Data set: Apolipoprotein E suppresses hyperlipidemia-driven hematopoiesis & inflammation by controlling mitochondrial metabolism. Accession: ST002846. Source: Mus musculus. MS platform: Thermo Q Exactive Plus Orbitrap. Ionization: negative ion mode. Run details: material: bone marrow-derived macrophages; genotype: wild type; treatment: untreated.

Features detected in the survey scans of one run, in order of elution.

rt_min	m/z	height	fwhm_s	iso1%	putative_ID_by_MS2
10.86	140.6712	3.3e6	31	-
10.86	141.3634	2.5e6	7	-
10.86	141.0761	1.8e6	28	-
10.89	143.0213	5.8e6	161	-
10.91	61.2283	2.1e6	44	-
10.91	838.0519	2.1e6	44	-
10.94	141.1915	3.9e6	33	-
10.94	141.0629	2.1e6	11	-
10.94	140.8445	1.5e6	23	-
10.97	141.0114	6.3e6	36	-
11.02	116.9728	6.4e6	13	-
11.02	305.0418	1.4e6	156	-
11.05	60.0171	3.9e6	29	-
11.08	146.0460	1.4e7	13	6
11.08	332.0346	4.0e6	13	11
11.08	414.0380	3.0e6	13	13
11.08	578.0451	2.9e6	13	19
11.08	660.0492	2.0e6	13	19
11.08	742.0539	1.4e6	13	-
11.10	250.0312	6.1e6	13	7
11.10	228.0493	3.9e6	13	7
11.10	168.0281	3.3e6	13	-
11.10	496.0407	2.6e6	13	15
11.13	140.6697	2.4e6	7	-
11.16	141.1916	2.8e6	15	-
11.16	141.3664	1.4e6	16	-
11.21	140.9582	1.9e6	18	-
11.24	141.0632	2.1e6	11	-
11.27	141.3650	2.9e6	33	-
11.27	140.6696	2.6e6	7	5
11.27	140.9724	2.0e6	21	-
11.29	141.0119	6.2e6	20	-
11.29	140.9563	1.9e6	13	-
11.29	140.9986	1.5e6	15	-
11.32	239.0775	1.4e7	15	10	C8H15O8-
11.32	179.0564	7.3e6	15	9
11.32	60.0172	3.6e6	10	-
11.32	140.6712	3.1e6	13	-
11.32	141.1922	2.2e6	11	-
11.32	141.0759	1.6e6	11	-
11.35	400.0223	2.8e6	10	11
11.35	141.3631	1.9e6	25	-
11.35	482.0252	1.8e6	10	14
11.38	318.0190	4.0e6	11	8
11.38	61.0180	2.1e6	148	-
11.40	132.0305	3.8e7	12	4	C4H7NO4 [M-H]-
11.40	236.0155	8.4e6	11	6
11.40	214.0337	6.8e6	10	5
11.40	133.0145	3.8e6	13	3	C4H5O5-
11.43	179.0385	7.8e6	26	5
11.43	265.0752	6.9e6	18	7
11.43	119.0172	5.8e6	25	4
11.43	301.0521	5.4e6	17	8
11.43	221.0310	3.2e6	17	5
11.46	119.0351	1.1e7	325	-
11.46	89.0248	5.9e6	7	-
11.46	60.0171	4.7e6	13	-
11.46	140.6716	1.5e6	13	-
11.57	128.0356	1.8e6	12	-	C5H6NO3-
11.57	141.0121	1.6e6	23	-
11.57	141.1918	1.5e6	8	5
11.60	89.0248	6.9e6	12	-
11.60	130.0876	3.6e6	256	-	C6H12NO2-
11.68	116.9727	3.8e6	13	-
11.79	60.0172	4.0e6	10	1
11.82	128.0356	1.8e6	22	-	C5H6NO3-
11.85	89.0248	8.1e6	18	-	C3H5O3-
11.87	307.1151	4.5e6	14	11
11.87	88.9884	3.1e6	12	2
11.90	171.0067	1.5e6	14	4	C3H8O6P-
11.99	116.9727	2.5e6	39	-
12.02	89.0248	8.3e6	8	-	C3H5O3-
12.13	89.0248	8.9e6	17	-	C3H5O3-
12.13	128.0356	1.9e6	27	-
12.16	173.0045	2.9e6	25	-
12.19	662.1053	1.8e6	10	25
12.21	323.0293	1.4e6	14	10
12.24	606.0760	1.6e6	10	19
12.41	88.0408	2.7e6	58	-
12.44	89.0249	8.2e6	7	-
12.47	250.9819	1.6e6	29	-
12.50	208.9349	3.4e6	9	-
12.53	133.0145	2.3e7	7	4
12.53	96.9601	1.9e7	5	-
12.53	203.0565	6.0e6	7	-
12.53	88.9884	5.0e6	5	3
12.53	613.1440	2.4e6	10	23
12.53	219.0513	2.1e6	7	-
12.53	147.0301	1.9e6	7	-	Citramalic acid, C5H8O5 [M-H]-
12.53	247.0462	1.6e6	14	-
12.58	96.9601	7.2e7	5	-
12.58	89.0248	8.4e6	27	-
12.58	174.9378	7.4e6	10	-
12.58	134.8949	4.0e6	14	-
12.58	178.9635	3.6e6	14	2
12.58	252.9151	3.5e6	7	-
12.61	194.9278	3.7e7	8	-
12.61	196.9235	3.3e6	7	-
12.61	98.9559	3.1e6	10	-
12.61	216.9097	3.0e6	10	-
12.67	157.0144	4.7e6	5	20
12.67	78.9594	2.1e6	5	-
12.70	89.0248	8.4e6	12	-
12.70	205.0356	2.1e6	8	9
12.73	175.0251	1.7e8	8	7	Tricarballylic acid, C6H8O6 [M-H]-
12.73	210.0288	2.5e7	10	4
12.73	157.0145	1.7e7	7	6
12.73	96.9697	4.1e6	51	-
12.73	232.0107	4.1e6	10	4
12.73	78.9594	3.5e6	8	-
12.73	131.0352	1.9e6	8	-
12.75	189.0408	4.7e7	7	8
12.75	60.0171	4.4e6	25	-
12.78	154.0278	2.2e6	17	2
12.87	89.0248	8.1e6	10	-
12.87	60.0172	3.8e6	17	-
12.89	142.0205	3.1e6	90	-
12.89	112.0518	1.6e6	47	-
12.92	128.0356	2.2e6	54	-	C5H6NO3-
12.92	329.0310	1.6e6	10	11
12.95	89.0248	8.1e6	7	-
13.07	60.0171	4.0e6	14	1
13.09	89.0248	8.1e6	14	-
13.09	117.0195	4.9e6	24	4	C4H5O4-
13.09	222.0152	2.1e6	22	-
13.09	161.0094	1.5e6	19	6
13.12	131.0352	3.5e6	10	6
13.12	175.0251	2.4e6	10	6	C6H7O6-
13.15	140.0121	3.3e7	20	-
13.15	78.9594	2.1e6	20	-
13.26	128.0356	2.1e6	7	-
13.29	88.0408	2.4e6	82	-
13.29	205.0356	1.7e6	17	8
13.32	89.0248	7.8e6	10	-
13.35	156.9911	7.1e6	254	-
13.40	89.0248	7.9e6	32	-
13.46	128.0356	2.0e6	22	-
13.55	96.9697	2.6e6	14	-
13.57	191.0201	1.4e7	14	7	Citric acid, C6H8O7 [M-H]-
13.72	60.0172	3.9e6	19	1
13.83	61.9883	1.5e6	41	-
13.86	242.0803	3.2e6	17	7	C7H17NO6P-
13.89	96.9698	2.6e6	19	-
14.26	60.0172	3.7e6	7	-
14.43	89.0248	7.9e6	24	-
14.46	191.0201	1.4e7	12	6	Citric acid, C6H8O7 [M-H]-
14.46	130.9575	1.5e6	129	-
14.46	194.9062	1.4e6	20	-
14.49	133.0145	5.7e6	24	4	Malic acid, C4H6O5 [M-H]-
14.49	505.9892	4.5e6	22	12
14.49	173.0045	2.4e6	192	4
14.49	61.9883	1.8e6	76	-
14.49	134.8949	1.4e6	10	-
14.57	131.0828	1.5e6	27	-
14.63	173.1047	8.2e6	25	6	C6H14N4O2 [M-H]-
14.71	88.0408	1.9e6	10	-
14.74	128.0356	2.1e6	68	-	C5H6NO3-
14.88	145.0985	1.6e7	23	5
14.88	172.9583	3.2e6	134	-
14.99	60.0172	4.0e6	69	-
14.99	128.0356	2.0e6	27	-
14.99	267.0149	1.8e6	8	12
15.02	191.0201	1.7e7	8	6	Citric acid, C6H8O7 [M-H]-
15.02	305.0692	8.9e6	10	24
15.02	611.1486	6.2e6	10	23
15.07	89.0248	7.9e6	23	-
15.27	89.0248	7.6e6	10	-
15.30	88.0408	2.0e6	17	-
15.33	96.9697	2.4e6	14	-
15.44	60.0172	3.5e6	9	1
15.50	60.0171	3.6e6	7	-
15.56	128.0356	2.0e6	21	-	C5H6NO3-
15.67	60.0172	3.7e6	26	-
15.70	96.9698	2.5e6	19	-
15.73	128.0356	1.8e6	19	-
15.79	89.0248	7.7e6	12	-
16.07	89.0249	7.3e6	7	-
16.07	60.0172	3.7e6	17	-
16.16	89.0248	7.5e6	21	-
16.16	88.0408	1.9e6	21	-
16.28	96.9698	2.5e6	21	-
16.39	60.0172	3.7e6	16	-
16.51	89.0248	7.4e6	9	-
16.68	89.0249	7.3e6	10	-
16.68	60.0172	3.8e6	10	2
16.68	61.0181	2.3e6	12	-
16.71	88.0408	1.9e6	33	-
16.74	89.0248	7.6e6	23	-
16.80	96.9698	2.7e6	17	-
16.86	128.0356	1.8e6	61	-	C5H6NO3-
16.91	96.9698	2.6e6	14	-
16.94	60.0172	3.5e6	9	-
17.09	128.0356	1.7e6	24	-
17.12	60.0172	3.7e6	19	-
17.26	61.9883	2.0e6	123	-
17.38	173.0045	2.1e6	92	-
17.41	88.0408	1.6e6	9	-
17.41	241.0308	1.5e6	37	6
17.44	89.0248	7.5e6	38	-
17.47	128.0356	1.8e6	10	-	C5H6NO3-
17.52	89.0248	7.8e6	14	-
17.58	96.9698	2.3e6	14	-
17.61	61.9883	2.0e6	12	-
17.79	88.0408	1.7e6	35	-
17.90	96.9698	2.7e6	21	-
17.90	61.9883	2.4e6	47	-
17.96	60.0172	3.7e6	30	-
18.10	89.0248	7.9e6	9	-
18.16	96.9698	2.7e6	12	-
18.45	60.0172	3.6e6	9	1
18.54	61.9883	2.3e6	7	-
18.85	60.0172	3.8e6	9	-
18.85	61.0181	2.2e6	14	-
